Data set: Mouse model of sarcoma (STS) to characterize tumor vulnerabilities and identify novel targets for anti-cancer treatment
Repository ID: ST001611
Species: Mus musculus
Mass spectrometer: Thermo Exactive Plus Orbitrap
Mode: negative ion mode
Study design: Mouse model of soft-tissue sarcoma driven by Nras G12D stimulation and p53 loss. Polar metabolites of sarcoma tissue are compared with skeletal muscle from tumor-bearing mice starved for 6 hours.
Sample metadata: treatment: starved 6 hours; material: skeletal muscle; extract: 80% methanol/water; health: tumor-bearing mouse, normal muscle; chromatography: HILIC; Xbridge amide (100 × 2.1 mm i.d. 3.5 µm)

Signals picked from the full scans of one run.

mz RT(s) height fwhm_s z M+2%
352.155 446 2.7e4 5 - -
158.127 446 2.1e4 17 - -
227.067 446 2.1e4 10 - -
270.065 446 2.0e4 5 - -
258.171 446 1.5e4 8 - -
279.233 446 1.4e4 8 - -
189.077 446 1.3e4 5 - -
424.114 446 1.3e4 7 - -
277.050 446 1.2e4 6 - -
386.062 446 1.2e4 5 - -
255.072 446 1.1e4 5 - -
151.040 446 1.1e4 6 - -
205.160 446 9.1e3 6 - -
188.093 446 8.7e3 7 - -
165.040 448 3.4e5 10 1 -
252.066 448 3.3e5 6 1 -
156.991 448 2.0e5 16 1 7
369.121 448 1.2e5 8 - -
202.987 448 1.1e5 13 - -
220.996 448 1.0e5 14 - -
244.130 448 8.6e4 10 1 -
168.067 448 8.6e4 6 - -
242.052 448 7.7e4 8 - -
173.093 448 6.5e4 7 - -
180.034 448 5.6e4 8 - -
240.099 448 5.3e4 6 - -
219.046 448 5.1e4 6 - -
126.905 448 4.6e4 10 - -
259.130 448 4.4e4 14 - -
283.029 448 4.3e4 11 - -
232.975 448 3.7e4 14 - -
299.007 448 3.6e4 12 - -
269.088 448 3.4e4 8 - -
267.110 448 3.0e4 9 - -
273.146 448 2.9e4 5 - -
344.147 448 2.8e4 6 - -
196.002 448 2.7e4 11 - -
289.141 448 2.5e4 6 - -
173.003 448 2.3e4 6 - -
374.993 448 1.8e4 10 - -
111.009 448 1.8e4 13 - -
159.066 448 1.7e4 7 - -
173.046 448 1.7e4 5 - -
150.002 448 1.6e4 12 - -
126.031 448 1.4e4 10 - -
189.007 448 1.3e4 10 - -
361.134 448 1.3e4 5 - -
239.077 449 3.0e5 9 1 -
119.035 449 2.6e5 9 - -
131.035 449 1.9e5 11 1 -
359.120 449 1.3e5 7 - -
366.110 449 1.2e5 7 - -
187.109 449 1.2e5 7 - -
321.068 449 1.1e5 6 - -
149.046 449 1.1e5 9 - -
261.047 449 8.9e4 7 1 -
229.003 449 8.2e4 7 - -
155.010 449 5.8e4 12 - -
425.111 449 5.0e4 10 - -
166.018 449 4.8e4 7 - -
225.062 449 3.8e4 9 - -
364.092 449 3.8e4 10 - -
293.045 449 3.4e4 6 - -
359.015 449 3.0e4 10 - -
205.065 449 2.3e4 5 - -
201.018 449 2.2e4 16 - -
302.046 449 2.2e4 6 - -
155.046 449 2.1e4 12 - -
231.036 449 1.8e4 7 - -
253.057 449 1.7e4 5 - -
204.052 449 1.7e4 5 - -
277.025 449 1.6e4 10 - -
323.066 449 1.5e4 6 - -
175.061 449 1.4e4 5 - -
793.583 449 1.4e4 10 - -
281.070 449 1.4e4 10 - -
337.045 449 1.3e4 5 - -
162.956 449 1.3e4 6 - -
132.038 449 1.2e4 5 - -
207.014 449 1.2e4 13 - -
278.982 449 1.2e4 8 - -
224.993 449 1.1e4 7 - -
293.176 449 1.1e4 7 - -
253.218 449 9.3e3 9 - -
123.020 449 8.8e3 6 - -
208.986 449 7.7e3 9 - -
188.057 450 2.1e5 6 - -
203.104 450 1.9e5 6 1 -
103.040 450 1.7e5 7 - -
356.060 450 1.2e5 6 - -
291.049 450 8.8e4 9 - -
125.024 450 7.3e4 10 - -
306.156 450 7.3e4 6 - -
236.078 450 6.4e4 9 - -
116.928 450 5.4e4 9 - -
538.215 450 5.1e4 5 - -
299.162 450 4.8e4 9 - -
150.042 450 4.3e4 13 - -
219.099 450 3.9e4 10 - -
115.040 450 3.6e4 13 - -
